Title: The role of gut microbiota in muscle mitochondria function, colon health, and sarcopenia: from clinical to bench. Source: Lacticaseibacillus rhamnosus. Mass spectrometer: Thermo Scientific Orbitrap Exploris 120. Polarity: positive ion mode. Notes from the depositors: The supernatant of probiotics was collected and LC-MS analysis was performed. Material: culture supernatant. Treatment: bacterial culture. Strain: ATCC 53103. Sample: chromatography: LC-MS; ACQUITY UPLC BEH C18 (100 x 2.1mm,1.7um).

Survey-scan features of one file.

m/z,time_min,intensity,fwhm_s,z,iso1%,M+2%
329.2,4.01,6.5e5,6,-,-,-
816.9,4.01,5.5e5,3,-,-,-
561.8,4.01,5.2e5,5,-,-,-
864.4,4.01,5.1e5,3,1,62,-
555.8,4.01,4.9e5,5,-,-,-
544.8,4.02,6.1e6,5,1,18,-
897.4,4.02,3.8e6,3,1,42,-
897.9,4.02,3.2e6,4,1,21,-
351.2,4.02,2.5e6,6,1,15,-
335.2,4.02,1.9e6,3,1,26,-
899.9,4.02,1.8e6,4,1,54,-
888.9,4.02,1.8e6,4,1,54,-
736.4,4.02,1.4e6,5,1,40,-
900.4,4.02,1.1e6,4,1,60,24
669.4,4.02,1.1e6,4,-,-,-
241.1,4.02,1.1e6,3,-,-,-
325.0,4.02,1.1e6,4,-,-,-
447.2,4.02,8.8e5,3,-,-,-
397.3,4.02,7.5e5,4,-,-,-
346.2,4.02,6.9e5,3,-,-,-
1088.5,4.02,6.6e5,5,1,66,-
491.2,4.02,5.7e5,3,-,-,-
474.2,4.02,5.6e5,4,-,-,-
335.7,4.02,4.8e5,3,-,-,-
610.3,4.03,7.9e6,3,1,30,-
310.1,4.03,7.2e6,4,1,11,-
612.3,4.03,4.5e6,3,1,30,7
556.3,4.03,4.1e6,3,1,28,-
436.2,4.03,2.9e6,5,1,20,-
699.4,4.03,2.4e6,4,1,35,-
292.1,4.03,2.1e6,4,-,-,-
647.4,4.03,1.8e6,4,1,31,-
699.9,4.03,1.8e6,5,1,21,-
889.4,4.03,1.8e6,3,-,-,-
527.3,4.03,1.7e6,4,-,-,-
531.2,4.03,1.2e6,3,1,23,-
806.4,4.03,9.5e5,3,1,29,-
376.2,4.03,9.3e5,5,-,-,-
626.3,4.03,7.8e5,3,-,-,-
588.3,4.03,7.1e5,5,-,-,-
359.2,4.03,7.0e5,5,-,-,-
580.3,4.03,6.8e5,7,-,-,-
800.9,4.03,6.6e5,4,-,-,-
809.4,4.03,5.7e5,4,1,53,-
808.9,4.03,5.6e5,5,1,57,-
512.3,4.03,5.5e5,4,-,-,-
259.1,4.04,6.5e6,5,1,11,-
628.3,4.04,4.5e6,3,-,-,-
355.2,4.04,3.7e6,5,1,15,-
317.1,4.04,3.4e6,3,-,-,-
854.4,4.04,2.1e6,3,1,37,27
502.2,4.04,1.6e6,5,-,-,-
373.2,4.04,9.0e5,3,-,-,-
444.2,4.04,6.8e5,4,-,-,-
377.2,4.04,6.3e5,3,-,-,-
876.4,4.04,6.2e5,3,1,54,-
464.7,4.04,5.6e5,5,-,-,-
363.2,4.04,5.2e5,5,-,-,-
794.3,4.04,5.0e5,5,-,-,-
756.4,4.05,5.2e6,3,1,38,17
906.4,4.05,3.7e6,5,1,45,-
454.3,4.05,3.3e6,5,1,26,13
262.1,4.05,2.3e6,7,-,-,-
778.3,4.05,2.3e6,3,1,38,-
231.1,4.05,2.2e6,3,-,-,-
430.2,4.05,1.9e6,3,-,-,-
928.4,4.05,1.5e6,5,1,41,27
227.7,4.05,1.1e6,6,-,-,-
813.4,4.05,9.6e5,3,1,48,-
374.2,4.05,6.4e5,4,-,-,-
581.3,4.05,5.3e5,4,-,-,-
211.1,4.05,5.1e5,5,-,-,-
302.1,4.05,4.8e5,6,-,-,-
230.1,4.06,6.1e6,4,-,-,-
837.5,4.06,4.7e6,3,1,45,13
205.1,4.06,3.7e6,3,1,7,-
213.1,4.06,3.3e6,4,-,-,-
273.1,4.06,2.2e6,7,-,-,-
575.3,4.06,1.9e6,3,1,48,26
575.8,4.06,1.2e6,3,1,57,-
687.4,4.06,1.0e6,5,1,38,-
730.3,4.06,8.8e5,3,1,33,-
594.3,4.06,8.0e5,8,-,-,-
755.4,4.06,7.0e5,3,-,-,-
509.3,4.06,6.3e5,9,-,-,-
586.3,4.06,6.2e5,3,-,-,-
621.3,4.06,5.2e5,4,-,-,-
703.3,4.06,5.0e5,4,-,-,-
286.1,4.08,7.8e6,3,-,-,-
408.2,4.08,5.9e6,3,1,19,-
740.4,4.08,5.1e6,3,1,35,9
419.7,4.08,5.0e6,4,-,-,-
371.2,4.08,2.7e6,3,-,-,-
634.3,4.08,1.9e6,3,-,-,-
783.4,4.08,1.9e6,3,1,45,-
227.1,4.08,1.7e6,3,1,14,-
446.2,4.08,1.6e6,4,-,-,-
681.3,4.08,1.4e6,3,1,34,-
190.1,4.08,1.2e6,3,-,-,-
753.3,4.08,7.3e5,4,-,-,-
672.8,4.08,7.1e5,4,-,-,-
463.2,4.08,6.0e5,3,-,-,-
415.2,4.08,5.7e5,3,-,-,-
427.7,4.08,5.4e5,3,-,-,-
753.8,4.08,5.3e5,3,-,-,-
401.2,4.08,5.0e5,3,-,-,-
653.4,4.09,3.7e6,3,1,34,15
678.3,4.09,3.7e6,3,1,33,7
275.1,4.09,3.6e6,5,-,-,-
248.2,4.09,3.5e6,3,-,-,-
922.4,4.09,1.0e6,4,1,48,20
872.5,4.09,9.3e5,3,1,56,-
873.0,4.09,8.4e5,3,1,42,-
673.3,4.09,5.0e5,3,-,-,-
287.1,4.10,3.2e6,3,-,-,-
844.4,4.10,1.8e6,3,1,41,9
802.3,4.10,1.4e6,4,1,42,-
315.2,4.10,1.3e6,4,1,29,-
235.1,4.10,9.8e5,6,-,-,-
591.3,4.10,8.9e5,3,-,-,-
264.1,4.10,7.2e5,4,-,-,-
632.3,4.10,6.3e5,5,-,-,-
503.2,4.10,5.8e5,4,-,-,-
591.8,4.10,5.3e5,3,-,-,-
278.1,4.11,3.2e6,4,-,-,-
296.1,4.11,2.9e6,4,-,-,-
243.1,4.11,2.3e6,5,-,-,-
293.1,4.11,2.3e6,3,-,-,-
191.1,4.11,2.2e6,3,-,-,-
381.1,4.11,1.8e6,4,1,17,-
282.1,4.11,1.8e6,5,-,-,-
798.3,4.11,1.8e6,3,1,37,-
718.4,4.11,1.1e6,5,-,-,-
361.2,4.11,1.1e6,5,-,-,-
192.1,4.11,7.0e5,3,-,-,-
464.2,4.11,6.3e5,3,-,-,-
178.1,4.11,6.1e5,4,-,-,-
244.1,4.12,4.2e6,6,-,-,-
258.1,4.12,3.3e6,3,-,-,-
724.4,4.12,3.1e6,4,1,35,-
724.9,4.12,2.7e6,3,-,-,-
717.9,4.12,1.4e6,3,1,35,-
667.4,4.12,1.2e6,7,1,37,-
403.2,4.12,9.3e5,3,-,-,-
768.3,4.12,6.4e5,6,-,-,-
337.2,4.12,6.0e5,4,-,-,-
421.2,4.12,5.9e5,3,-,-,-
558.2,4.13,3.8e6,3,1,22,-
568.3,4.13,2.6e6,7,1,27,-
600.3,4.13,2.0e6,3,1,27,-
373.2,4.13,1.6e6,3,-,-,-
382.7,4.13,1.4e6,3,-,-,-
517.2,4.13,1.1e6,3,-,-,-
411.2,4.13,1.1e6,5,-,-,-
348.1,4.13,8.8e5,4,-,-,-
716.3,4.13,8.3e5,5,1,38,-
707.8,4.13,8.2e5,4,1,38,-
532.8,4.13,7.2e5,3,1,28,23
634.8,4.13,6.7e5,4,-,-,-
708.4,4.13,6.7e5,6,-,-,-
787.4,4.13,6.7e5,4,-,-,-
383.2,4.13,5.6e5,3,-,-,-
332.2,4.13,5.3e5,5,-,-,-
625.3,4.13,5.0e5,3,-,-,-
615.3,4.13,4.9e5,9,-,-,-
696.3,4.14,7.7e6,3,1,33,8
329.2,4.14,7.3e6,3,1,13,13
572.3,4.14,3.4e6,4,1,20,-
764.4,4.14,3.0e6,4,1,44,13
572.8,4.14,1.9e6,4,-,-,-
446.2,4.14,1.5e6,4,-,-,-
435.2,4.14,1.1e6,3,-,-,-
403.7,4.14,8.4e5,5,-,-,-
458.2,4.14,8.3e5,4,-,-,-
686.3,4.14,8.3e5,4,-,-,-
289.1,4.14,7.0e5,5,-,-,-
1143.6,4.14,6.8e5,3,1,45,-
671.3,4.14,6.6e5,3,1,48,-
477.2,4.14,6.6e5,3,-,-,-
435.7,4.14,6.2e5,3,-,-,-
716.8,4.14,6.1e5,3,-,-,-
649.8,4.14,5.5e5,4,-,-,-
801.9,4.14,5.4e5,5,-,-,-
869.5,4.14,5.4e5,3,1,51,-
584.3,4.15,2.3e6,3,1,35,-
440.2,4.15,1.7e6,3,1,11,27
386.2,4.15,1.5e6,3,-,-,-
713.4,4.15,1.4e6,3,1,32,-
761.3,4.15,1.4e6,3,1,34,-
772.9,4.15,1.3e6,5,1,43,12
879.4,4.15,1.3e6,3,1,50,-
773.4,4.15,1.1e6,5,-,-,-
630.3,4.15,8.3e5,3,-,-,-
583.3,4.15,7.7e5,5,-,-,-
246.2,4.15,6.0e5,4,-,-,-
440.7,4.15,6.0e5,3,-,-,-
509.3,4.15,5.9e5,3,-,-,-
395.7,4.15,5.5e5,4,-,-,-
844.9,4.15,5.2e5,5,-,-,-
583.8,4.15,5.1e5,4,-,-,-
